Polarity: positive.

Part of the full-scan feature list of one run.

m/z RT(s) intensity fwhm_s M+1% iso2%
704.709 904 1.0e1 6 - -
527.548 904 1.0e1 6 - -
510.503 904 2.8e1 6 50 -
622.622 904 2.8e1 5 - -
554.561 904 2.3e1 7 - -
568.583 904 2.0e1 5 - -
137.971 904 1.6e1 9 - -
592.589 905 2.9e1 11 - -
223.994 905 4.9e1 8 - -
245.885 905 4.6e1 30 - -
142.994 905 4.0e1 45 - -
284.914 905 3.7e1 9 30 -
554.574 905 3.2e1 6 - -
256.920 905 2.6e1 8 - -
616.429 905 1.4e1 12 - -
551.548 905 1.4e1 5 - -
357.274 905 1.3e1 4 - -
536.526 906 3.4e1 8 - -
564.543 906 3.1e1 5 - -
552.560 906 2.8e1 11 - -
648.655 906 2.4e1 13 - -
494.486 906 2.0e1 9 - -
101.970 906 1.8e1 18 - -
582.596 906 3.0e1 5 - -
616.577 906 1.4e1 6 - -
661.627 906 1.3e1 3 - -
144.985 907 4.6e1 3 - -
117.966 907 3.1e1 24 - -
606.605 907 2.6e1 4 46 -
313.908 907 2.2e1 2 - -
520.501 907 2.1e1 3 - -
572.514 907 1.8e1 4 - -
478.449 907 1.5e1 6 - -
758.585 907 9.1e0 3 - -
313.281 907 3.7e1 7 - -
632.612 907 2.2e1 4 - -
602.571 907 2.0e1 6 - -
715.211 907 1.8e1 8 - -
494.820 907 1.5e1 5 - -
111.282 907 1.3e1 9 - -
282.911 907 1.3e1 4 - -
156.992 908 2.7e1 6 - -
633.622 908 1.5e1 4 - -
535.513 908 1.4e1 8 - -
112.972 908 1.2e1 4 - -
102.508 908 1.2e1 10 - -
188.983 908 1.0e1 6 - -
114.017 908 3.0e1 8 - -
636.636 908 2.7e1 4 - -
468.454 908 1.8e1 7 - -
137.966 908 1.6e1 10 - -
928.255 908 9.1e0 7 - -
650.663 909 2.4e1 9 - -
256.922 909 2.4e1 3 - -
509.499 909 1.5e1 4 - -
654.625 909 1.4e1 4 - -
145.962 909 4.8e1 5 - -
608.619 909 2.4e1 5 - -
338.346 909 1.9e1 7 - -
660.635 909 1.7e1 4 - -
556.573 909 1.5e1 6 - -
429.323 909 1.0e1 4 - -
100.964 910 2.0e1 8 - -
113.518 910 1.5e1 4 - -
698.643 910 1.0e1 3 - -
751.533 910 1.0e1 3 - -
101.012 910 3.5e1 33 - -
510.511 910 2.6e1 6 - -
164.000 910 1.3e1 4 - -
649.644 910 1.2e1 3 - -
592.596 911 2.7e1 4 - -
624.656 911 2.5e1 11 - -
506.476 911 2.0e1 4 - -
621.631 911 1.9e1 11 - -
103.960 911 1.8e1 15 - -
605.595 911 1.7e1 10 - -
285.925 911 1.0e1 5 - -
494.472 911 2.8e1 4 - -
338.350 911 2.0e1 6 - -
518.470 911 1.7e1 10 - -
561.520 911 1.6e1 5 - -
223.994 912 5.0e1 5 - -
522.507 912 3.8e1 14 - -
508.495 912 2.8e1 7 - -
622.641 912 2.2e1 6 - -
588.564 912 2.6e1 6 - -
646.636 912 2.4e1 4 - -
112.977 912 1.5e1 5 - -
546.515 913 3.0e1 16 - -
158.970 913 2.8e1 5 - -
636.649 913 2.5e1 3 - -
560.518 913 2.3e1 5 - -
100.960 913 2.3e1 19 - -
207.021 913 1.5e1 2 - -
178.996 913 1.1e1 7 - -
604.592 913 2.7e1 9 - -
568.581 913 2.4e1 2 - -
662.676 913 2.2e1 11 - -
447.250 913 1.6e1 3 - -
369.304 913 1.5e1 5 - -
521.494 913 1.4e1 12 - -
612.559 913 1.1e1 7 - -
241.895 914 3.1e1 6 - -
549.521 914 2.0e1 4 - -
583.586 914 1.5e1 5 - -
559.521 914 1.1e1 7 - -
656.620 914 1.0e1 5 - -
648.652 914 2.4e1 4 - -
532.500 914 2.2e1 5 - -
498.503 914 2.1e1 7 - -
258.899 914 1.6e1 3 - -
112.088 914 1.2e1 5 - -
625.662 914 1.2e1 5 - -
101.509 915 4.3e1 28 - -
138.983 915 3.5e1 11 - -
674.663 915 1.8e1 6 - -
110.520 915 1.3e1 5 - -
704.704 915 1.3e1 7 - -
111.283 915 1.2e1 3 - -
653.664 915 9.1e0 3 - -
550.540 915 4.5e1 12 - -
524.526 915 3.8e1 3 - -
596.617 915 2.7e1 6 - -
494.819 915 2.6e1 24 - -
620.607 915 2.4e1 4 - -
663.474 915 1.4e1 5 - -
548.524 916 3.9e1 15 - -
520.499 916 2.6e1 8 - -
482.478 916 2.4e1 8 - -
660.645 916 2.4e1 5 - -
633.461 916 1.6e1 4 - -
617.590 916 1.1e1 5 - -
165.996 916 5.0e1 31 - -
536.524 916 4.3e1 12 46 -
534.510 916 3.6e1 10 - -
566.571 916 3.3e1 6 - -
567.583 916 2.1e1 7 - -
471.329 916 1.8e1 4 - -
124.966 916 1.3e1 4 - -
530.475 916 1.2e1 4 - -
355.291 916 1.1e1 6 - -
158.966 917 2.7e1 4 - -
589.258 917 2.6e1 5 - -
630.614 917 2.4e1 9 - -
688.676 917 1.5e1 7 - -
124.970 917 1.5e1 13 - -
928.250 917 1.2e1 4 - -
540.552 917 3.6e1 4 - -
522.509 917 3.5e1 5 - -
636.666 917 3.1e1 5 - -
156.996 917 2.6e1 14 - -
616.588 917 2.6e1 7 - -
595.612 917 1.9e1 6 - -
492.468 917 1.7e1 6 - -
110.525 917 1.2e1 5 - -
113.969 918 4.6e1 23 - -
496.483 918 3.2e1 5 - -
594.611 918 2.8e1 6 - -
560.530 918 2.7e1 8 - -
619.612 918 2.2e1 8 - -
137.969 918 2.0e1 20 - -
518.474 918 1.7e1 8 - -
538.539 918 4.9e1 8 - -
521.145 918 3.2e1 4 - -
574.546 918 2.8e1 5 - -
526.547 918 2.5e1 5 - -
618.593 918 2.4e1 4 - -
672.641 918 1.6e1 4 - -
927.233 918 1.6e1 7 - -
575.116 919 4.9e1 4 - -
223.996 919 4.7e1 4 - -
566.563 919 3.8e1 6 - -
634.631 919 3.6e1 11 - -
576.109 919 3.2e1 3 - -
577.565 919 2.4e1 4 - -
587.550 919 1.8e1 10 - -
665.664 919 1.7e1 4 - -
356.077 919 1.6e1 3 - -
554.571 919 3.4e1 12 - -
551.538 919 2.6e1 4 - -
498.512 919 2.1e1 6 - -
581.583 919 2.0e1 7 - -
629.604 919 1.6e1 5 - -
541.561 919 1.5e1 9 - -
401.300 919 1.5e1 3 - -
480.456 919 1.5e1 4 - -
495.474 919 1.3e1 3 - -
594.604 920 3.7e1 5 - -
648.642 920 3.6e1 6 - -
138.983 920 3.6e1 9 - -
596.603 920 3.0e1 4 - -
605.592 920 1.8e1 4 - -
154.970 920 1.7e1 4 - -
654.592 920 1.6e1 5 - -
528.425 920 1.4e1 2 - -
599.539 920 9.1e0 6 - -
562.540 920 4.5e1 24 - -
578.569 920 3.8e1 15 - -
660.646 920 2.2e1 3 - -
611.649 920 1.5e1 4 - -
113.519 920 1.4e1 19 - -
590.572 921 3.6e1 10 - -
620.616 921 3.2e1 5 - -
510.514 921 3.1e1 3 - -
158.973 921 2.9e1 7 - -
146.986 921 2.8e1 8 - -
385.293 921 1.7e1 4 - -
612.658 921 1.6e1 5 - -
179.001 921 1.5e1 7 - -
136.026 921 1.4e1 10 - -
110.521 921 1.3e1 7 - -
470.470 921 1.2e1 4 - -
580.581 921 3.8e1 5 - -
182.196 921 2.1e1 26 - -
609.625 921 2.0e1 9 - -
497.488 921 1.9e1 3 - -
676.691 921 1.8e1 6 - -
441.332 921 1.6e1 4 - -
183.964 921 1.5e1 4 - -
427.309 921 1.2e1 3 - -
691.688 921 1.2e1 3 - -
513.525 921 1.1e1 4 - -
698.665 921 1.1e1 4 - -
677.710 921 9.7e0 4 - -
111.279 921 9.1e0 9 - -
552.554 922 4.6e1 18 - -
592.586 922 4.1e1 12 - -
101.011 922 2.6e1 9 - -
646.643 922 2.5e1 5 - -
523.514 922 2.4e1 16 - -
676.680 922 2.2e1 7 - -
561.529 922 2.2e1 8 - -
783.572 922 2.0e1 3 - -
649.663 922 1.7e1 5 - -
285.915 922 1.2e1 3 - -
566.578 923 4.7e1 4 46 -
510.506 923 4.5e1 25 - -
606.602 923 3.9e1 9 - -
496.495 923 3.2e1 5 - -
622.635 923 3.1e1 3 - -
436.382 923 1.4e1 7 - -
576.565 923 3.9e1 4 - -
608.626 923 3.4e1 3 - -
241.891 923 3.4e1 11 - -
520.493 923 2.7e1 12 - -
593.584 923 2.3e1 7 - -
468.455 923 2.1e1 13 - -
694.641 924 2.0e1 5 - -
341.906 924 1.8e1 3 - -
625.651 924 1.7e1 5 - -
124.964 924 1.7e1 6 - -
716.218 924 1.0e1 4 - -
464.424 924 1.0e1 7 - -
154.979 924 2.2e1 5 - -
715.206 924 2.1e1 16 - -
678.700 924 2.0e1 6 - -
167.993 924 1.8e1 3 - -
601.562 924 1.6e1 3 - -
690.693 924 1.5e1 3 - -
617.592 924 1.2e1 4 - -
149.028 924 1.1e1 8 - -
550.538 925 4.5e1 9 56 -
622.624 925 3.4e1 4 - -
611.634 925 1.9e1 4 - -
656.621 925 1.5e1 7 - -
256.915 925 1.4e1 7 - -
504.461 925 1.2e1 5 - -
636.645 925 3.6e1 10 - -
579.580 925 2.6e1 5 - -
102.130 925 1.3e1 16 - -
272.894 925 1.0e1 6 - -
454.444 926 1.4e1 4 - -
470.481 926 1.4e1 4 - -
100.016 926 5.0e1 9 - -
522.502 926 3.6e1 6 - -
508.493 926 3.5e1 14 - -
610.642 926 3.2e1 10 - -
616.586 926 3.0e1 7 - -
553.555 926 2.3e1 4 - -
589.559 926 2.1e1 3 - -
661.669 926 1.7e1 6 - -
519.476 926 1.1e1 5 - -
113.968 927 3.9e1 13 - -
549.526 927 2.6e1 7 - -
572.520 927 2.2e1 5 - -
643.606 927 1.6e1 8 - -
609.371 927 1.6e1 3 - -
163.993 927 1.5e1 5 - -
109.521 927 1.3e1 9 - -
574.537 927 3.0e1 8 - -
514.540 927 2.0e1 4 - -
561.531 927 1.9e1 6 - -
718.721 927 1.9e1 3 - -
783.579 927 1.7e1 4 - -
385.301 927 1.6e1 4 - -
113.523 927 1.1e1 10 - -
498.505 928 3.2e1 8 - -
534.503 928 3.1e1 7 - -
646.625 928 2.8e1 8 - -
558.510 928 2.1e1 8 - -
629.596 928 2.0e1 5 - -
167.996 928 1.6e1 9 - -
550.545 928 5.0e1 5 - -
535.505 928 2.4e1 7 - -
635.634 928 2.1e1 5 - -
688.678 928 2.0e1 6 - -
628.579 928 1.8e1 5 - -
659.660 928 1.4e1 4 - -
354.941 928 1.2e1 6 - -
178.994 928 1.0e1 5 - -
357.273 928 1.0e1 5 - -
560.533 929 3.5e1 5 - -
590.566 929 4.2e1 7 - -
614.568 929 2.6e1 6 - -
525.525 929 2.1e1 7 - -
313.916 929 1.6e1 6 - -
566.579 930 5.0e1 6 - -
670.644 930 1.5e1 15 - -
580.588 930 5.0e1 17 - -
286.909 930 1.4e1 3 - -
707.495 930 9.1e0 6 - -
562.544 931 4.8e1 8 - -
536.532 931 4.7e1 3 - -
522.517 931 4.6e1 11 - -
588.559 931 3.4e1 9 - -
560.522 931 3.3e1 8 - -
453.800 931 2.2e1 7 - -
518.473 931 1.9e1 5 - -
102.509 931 9.1e0 3 - -
540.554 932 4.5e1 13 - -
158.968 932 3.3e1 3 - -
555.567 932 1.7e1 9 - -
589.548 932 1.6e1 3 - -
511.500 932 1.6e1 5 - -
654.587 932 1.4e1 4 - -
569.606 932 1.3e1 4 - -
705.702 932 1.2e1 5 - -
101.510 932 3.2e1 19 - -
581.591 932 2.4e1 9 - -
927.250 932 2.0e1 4 - -
642.594 932 1.8e1 4 - -
615.571 932 1.3e1 6 - -
109.522 932 1.2e1 10 - -
138.982 933 2.9e1 6 - -
563.542 933 2.7e1 11 - -
551.533 933 2.6e1 4 - -
573.521 933 2.1e1 7 - -
617.579 933 2.1e1 10 - -
575.538 933 1.8e1 6 - -
547.498 933 1.7e1 4 - -
583.597 933 1.6e1 4 - -
641.585 933 1.0e1 3 - -
125.976 933 9.1e0 3 - -
592.584 933 4.5e1 5 58 -
526.538 933 4.5e1 17 - -
146.987 933 3.5e1 7 - -
496.493 933 3.1e1 3 - -
623.629 933 2.7e1 6 - -
555.579 933 2.0e1 5 - -
544.489 933 1.4e1 9 - -
501.381 933 1.1e1 4 - -
662.674 934 3.1e1 6 - -
539.544 934 2.7e1 14 - -
577.556 934 2.6e1 11 - -
672.641 934 2.5e1 4 - -
567.578 934 2.4e1 3 - -
617.569 934 2.2e1 6 - -
665.686 934 2.1e1 5 - -
583.615 934 1.7e1 4 - -
593.288 934 1.4e1 4 - -
524.526 934 4.7e1 18 - -
482.475 934 2.7e1 11 - -
532.493 934 2.4e1 3 - -
149.027 934 9.1e0 4 - -
207.027 934 9.1e0 3 - -
660.639 935 3.0e1 5 - -
630.608 935 2.9e1 7 - -
652.684 935 2.6e1 7 - -
644.625 935 2.3e1 5 - -
688.668 935 2.0e1 5 55 -
443.341 935 1.7e1 8 - -
528.558 935 1.5e1 7 - -
508.487 935 3.7e1 5 - -
541.566 935 2.0e1 6 - -
691.694 935 1.8e1 4 - -
217.114 935 1.6e1 9 - -
112.093 935 1.4e1 5 - -
272.893 935 9.1e0 4 - -
186.983 936 5.0e1 9 - -
594.600 936 4.7e1 9 - -
634.644 936 3.6e1 5 - -
650.667 936 3.5e1 4 - -
549.529 936 2.6e1 4 - -
674.668 936 2.3e1 3 - -
621.612 936 2.1e1 8 - -
527.543 936 2.0e1 7 - -
533.495 936 1.5e1 9 - -
163.999 936 1.1e1 4 - -
608.611 936 4.6e1 7 - -
620.618 936 4.3e1 14 - -
